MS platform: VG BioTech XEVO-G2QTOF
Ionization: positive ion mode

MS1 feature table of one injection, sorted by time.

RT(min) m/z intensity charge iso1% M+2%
7.31 112.518 1.4e2 - - -
7.31 188.957 1.4e2 - - -
7.32 293.207 1.7e2 - - -
7.32 514.296 1.6e2 - - -
7.32 131.534 1.7e2 - - -
7.32 186.983 1.6e2 - - -
7.32 163.036 1.2e2 - - -
7.33 110.019 3.3e2 - - -
7.33 507.223 3.3e2 - - -
7.33 483.313 1.4e2 - - -
7.33 449.235 1.4e2 - - -
7.33 149.134 1.3e2 - - -
7.33 158.962 4.7e2 - - -
7.33 433.233 3.8e2 - - -
7.33 624.299 1.6e2 - - -
7.33 156.991 1.4e2 - - -
7.33 405.291 1.3e2 - - -
7.33 178.991 1.2e2 - - -
7.34 514.321 5.2e2 - - -
7.34 224.166 3.5e2 - - -
7.34 130.009 3.0e2 - - -
7.34 90.504 1.9e2 - - -
7.34 102.013 1.2e2 - - -
7.34 469.254 3.3e2 - - -
7.34 128.950 1.5e2 - - -
7.35 253.215 1.9e2 - - -
7.35 90.508 1.5e2 - - -
7.35 537.186 1.5e2 - - -
7.35 158.002 5.4e2 - - -
7.35 499.235 5.0e2 - - -
7.35 153.127 2.1e2 - - -
7.35 130.964 2.0e2 - - -
7.35 544.288 1.8e2 - - -
7.35 149.928 1.4e2 - - -
7.35 434.242 1.3e2 - - -
7.36 149.931 2.2e2 - - -
7.37 527.244 7.6e2 1 53 -
7.37 284.617 3.5e2 - - -
7.37 275.183 2.8e2 - - -
7.38 534.344 6.7e2 - - -
7.38 472.276 6.4e2 - - -
7.38 305.125 4.1e2 - - -
7.38 285.112 3.7e2 - - -
7.38 285.186 3.0e2 - - -
7.38 942.552 2.3e2 - - -
7.38 269.191 2.0e2 - - -
7.38 264.097 1.9e2 - - -
7.38 143.070 1.5e2 - - -
7.38 141.983 1.3e2 - - -
7.42 265.160 8.5e2 - - -
7.42 455.284 3.4e2 - - -
7.42 960.546 2.0e2 - - -
7.42 285.180 1.7e2 - - -
7.42 301.182 1.6e2 - - -
7.42 309.186 1.6e2 - - -
7.42 418.247 1.4e2 - - -
7.43 471.266 8.9e2 - - -
7.43 471.284 5.7e2 - - -
7.43 423.288 5.5e2 - - -
7.43 487.269 3.3e2 - - -
7.43 451.242 2.6e2 - - -
7.43 266.155 2.4e2 - - -
7.43 139.990 1.7e2 - - -
7.43 253.218 1.7e2 - - -
7.43 942.524 1.4e2 - - -
7.43 266.170 1.3e2 - - -
7.43 140.995 1.2e2 - - -
7.44 502.315 2.6e2 - - -
7.44 284.173 2.1e2 - - -
7.44 183.101 1.7e2 - - -
7.44 958.584 1.5e2 - - -
7.45 516.333 6.1e2 1 46 -
7.45 958.563 4.7e2 1 60 -
7.45 131.535 1.5e2 - - -
7.46 509.225 4.9e2 1 53 -
7.46 130.048 1.3e2 - - -
7.46 163.037 1.3e2 - - -
7.48 455.271 2.4e2 - - -
7.48 178.059 1.9e2 - - -
7.48 163.039 1.4e2 - - -
7.48 293.196 2.5e2 - - -
7.48 454.258 2.0e2 - - -
7.49 139.987 2.5e2 - - -
7.49 130.004 2.0e2 - - -
7.49 102.011 1.3e2 - - -
7.49 519.237 3.0e2 - - -
7.49 147.930 2.2e2 - - -
7.49 190.956 1.5e2 - - -
7.50 537.252 4.9e2 - - -
7.50 509.221 1.5e2 - - -
7.50 143.039 1.4e2 - - -
7.50 1004.557 1.3e2 - - -
7.50 537.244 5.1e2 1 26 -
7.50 441.298 4.6e2 - - -
7.50 516.326 3.4e2 - - -
7.50 142.122 2.5e2 - - -
7.50 91.503 2.1e2 - - -
7.50 1004.789 1.6e2 - - -
7.50 186.977 1.5e2 - - -
7.50 569.299 1.8e2 - - -
